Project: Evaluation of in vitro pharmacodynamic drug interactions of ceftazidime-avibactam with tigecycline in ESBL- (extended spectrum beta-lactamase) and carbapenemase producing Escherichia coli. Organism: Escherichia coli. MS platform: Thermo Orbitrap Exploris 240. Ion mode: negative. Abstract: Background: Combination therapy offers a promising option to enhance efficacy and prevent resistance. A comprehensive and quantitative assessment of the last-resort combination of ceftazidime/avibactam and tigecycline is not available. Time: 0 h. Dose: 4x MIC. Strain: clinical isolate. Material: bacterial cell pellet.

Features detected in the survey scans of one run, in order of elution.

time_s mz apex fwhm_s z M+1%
91 173.0835 6.6e5 8 - -
91 188.0944 5.2e5 8 - -
91 188.0580 3.2e5 7 - -
91 84.0285 2.8e5 9 - -
91 120.0205 2.6e5 9 - -
91 143.0365 2.4e5 11 - -
91 134.0725 2.3e5 9 - -
91 214.1100 2.0e5 8 - -
91 158.0726 2.0e5 8 - -
91 176.0944 1.9e5 7 - -
91 242.1049 1.6e5 16 - -
91 232.0842 1.3e5 8 - -
91 213.0784 1.2e5 10 - -
91 202.1100 1.1e5 6 - -
91 270.2077 9.9e4 4 - -
91 152.0468 9.4e4 16 - -
91 180.0781 8.9e4 19 - -
91 203.0577 8.9e4 17 - -
91 101.0609 1.9e6 13 - -
91 249.1134 1.1e6 6 1 14
91 212.0944 6.6e5 6 - -
91 227.1053 6.5e5 6 - -
91 266.1161 5.1e5 6 - -
91 251.1052 3.9e5 6 - -
91 173.0470 3.7e5 8 - -
91 279.1114 3.6e5 7 - -
91 293.1272 2.6e5 4 - -
91 250.0848 2.5e5 6 - -
91 254.1162 2.5e5 6 - -
91 191.0940 2.2e5 6 - -
91 201.0784 2.1e5 17 - -
91 292.1318 2.0e5 7 - -
91 319.1428 1.8e5 6 - -
91 137.0358 1.6e5 13 - -
91 281.1270 1.6e5 8 - -
91 170.0726 1.6e5 16 - -
91 265.1209 1.6e5 7 - -
91 185.0709 1.4e5 6 - -
91 235.0739 1.4e5 17 - -
91 64.0068 1.4e5 4 - -
91 231.1001 1.3e5 7 - -
91 168.1032 1.3e5 3 - -
91 239.0687 1.3e5 6 - -
91 173.0582 1.2e5 14 - -
91 165.0414 9.1e4 18 - -
91 294.1475 8.4e4 6 - -
92 225.0896 1.5e6 6 1 11
92 198.0787 1.4e6 7 - -
92 252.1005 1.1e6 6 - -
92 237.0896 8.1e5 6 - -
92 196.0631 7.3e5 6 - -
92 223.0739 6.1e5 6 - -
92 185.0835 6.0e5 7 - -
92 183.0678 5.3e5 7 - -
92 182.0475 4.8e5 6 - -
92 169.0522 4.7e5 8 - -
92 214.0736 4.5e5 6 - -
92 199.0739 4.1e5 7 - -
92 202.0736 4.1e5 7 - -
92 278.1161 3.9e5 6 - -
92 238.0849 3.9e5 6 - -
92 155.0365 3.8e5 7 - -
92 224.0943 3.4e5 6 - -
92 193.0232 3.3e5 18 - -
92 291.1115 3.1e5 7 - -
92 226.0848 3.1e5 6 - -
92 229.0845 3.1e5 7 - -
92 241.1209 2.8e5 5 - -
92 253.1209 2.8e5 7 - -
92 215.1052 2.4e5 6 - -
92 214.0930 2.4e5 7 - -
92 280.1317 2.3e5 7 - -
92 332.1380 2.2e5 6 - -
92 282.1111 2.1e5 9 - -
92 226.1100 2.0e5 7 - -
92 307.1428 2.0e5 4 - -
92 263.1053 1.9e5 7 - -
92 222.0787 1.9e5 8 - -
92 228.1006 1.9e5 7 - -
92 303.1113 1.8e5 7 - -
92 267.1113 1.7e5 7 - -
92 199.0627 1.7e5 6 - -
92 212.0579 1.6e5 7 - -
92 158.0555 1.5e5 16 - -
92 217.0845 1.5e5 8 - -
92 253.0845 1.4e5 8 - -
92 268.0954 1.4e5 16 - -
92 294.1110 1.4e5 4 - -
92 189.0420 1.3e5 9 - -
92 330.1225 1.3e5 6 - -
92 284.1268 1.2e5 6 - -
92 221.1046 1.2e5 7 - -
92 186.0423 1.2e5 8 - -
92 346.1540 1.2e5 8 - -
92 185.0471 1.2e5 9 - -
92 296.1266 1.2e5 16 - -
92 265.0958 1.2e5 8 - -
92 271.1313 1.1e5 7 - -
92 187.0987 1.0e5 9 - -
92 85.0044 1.0e5 16 - -
92 256.0954 9.8e4 8 - -
92 190.0624 9.0e4 14 - -
92 212.0692 8.7e4 6 - -
92 177.0420 8.6e4 17 - -
93 243.1966 1.8e5 8 - -
93 271.1188 1.1e5 4 - -
93 131.0364 2.0e6 3 1 6
93 773.5331 1.6e6 4 1 50
93 69.0095 1.0e6 3 - -
93 65.9986 1.0e6 4 - -
93 122.0361 8.2e5 4 - -
93 116.0255 7.7e5 3 - -
93 236.0965 7.6e5 3 - -
93 107.0252 6.5e5 3 - -
93 82.0299 5.8e5 4 - -
93 117.0208 5.5e5 6 - -
93 93.0095 5.0e5 6 - -
93 95.0252 4.0e5 16 - -
93 110.0361 3.6e5 19 - -
93 66.0179 3.4e5 13 - -
93 146.0474 2.9e5 3 - -
93 687.9802 2.8e5 20 - -
93 148.0630 2.8e5 3 - -
93 89.0146 2.4e5 3 - -
93 295.1552 2.4e5 4 - -
93 673.4627 2.3e5 6 - -
93 135.0202 2.3e5 11 - -
93 121.0409 2.0e5 9 - -
93 94.0411 2.0e5 3 - -
93 147.0314 2.0e5 6 - -
93 146.0361 1.9e5 6 - -
93 142.0412 1.8e5 7 - -
93 158.0362 1.7e5 11 - -
93 80.0255 1.7e5 19 - -
93 150.0311 1.7e5 11 - -
93 97.0044 1.4e5 4 - -
93 74.0248 1.3e5 18 - -
93 96.0092 1.3e5 14 - -
93 68.0255 1.3e5 8 - -
93 731.4861 1.2e5 3 - -
93 715.0034 1.2e5 15 - -
93 313.2386 1.2e5 6 - -
93 63.9927 1.0e5 18 - -
94 717.4708 8.8e5 3 1 38
94 733.5022 4.9e5 4 1 44
94 79.0302 4.1e5 13 - -
94 279.1601 3.0e5 3 - -
94 249.1532 2.2e5 4 - -
94 355.1954 1.3e5 4 - -
94 713.9961 1.1e5 18 - -
94 255.1239 1.5e6 4 1 15
94 693.4708 9.6e5 3 1 38
94 691.4551 7.3e5 3 1 41
94 200.9996 6.5e5 2 - -
94 284.9693 2.4e5 4 - -
94 665.4396 2.2e5 3 - -
94 341.1796 2.2e5 3 - -
94 309.1750 1.4e5 7 - -
94 349.1328 1.4e5 4 - -
94 229.1809 1.4e5 7 - -
94 277.0096 8.3e4 4 - -
95 130.9313 1.5e6 3 - -
95 101.0245 1.4e6 3 - -
95 206.9599 1.1e6 3 - -
95 199.9528 6.6e5 3 - -
95 201.1498 6.5e5 3 - -
95 273.1345 5.0e5 3 - -
95 285.1344 4.8e5 3 - -
95 267.0908 4.0e5 2 - -
95 700.4866 3.8e5 16 1 63
95 213.1498 3.4e5 3 - -
95 166.0545 3.2e5 21 - -
95 215.1654 2.6e5 9 - -
95 239.9702 2.3e5 4 - -
95 199.1341 2.1e5 4 - -
95 299.1614 2.1e5 3 - -
95 239.1292 2.0e5 8 - -
95 225.1498 1.9e5 4 - -
95 205.1599 1.7e5 25 - -
95 158.1269 1.2e5 6 - -
95 251.1291 9.7e4 4 - -
96 238.8775 2.1e6 2 - -
96 163.0403 1.8e6 2 - -
96 459.2059 1.8e6 2 - -
96 325.1196 1.7e6 2 1 15
96 149.9449 1.6e6 2 - -
96 181.0178 1.6e6 2 - -
96 183.1028 1.6e6 2 - -
96 686.4760 1.5e6 2 1 43
96 227.1290 1.5e6 2 - -
96 662.4766 1.5e6 2 1 43
96 169.0984 1.4e6 2 - -
96 203.8691 1.3e6 3 - -
96 742.5387 1.3e6 2 1 45
96 464.2785 1.3e6 3 - -
96 205.8673 1.3e6 3 - -
96 125.9004 1.2e6 3 - -
96 266.0744 1.2e6 2 - -
96 228.1606 1.2e6 2 - -
96 660.4607 1.2e6 2 1 44
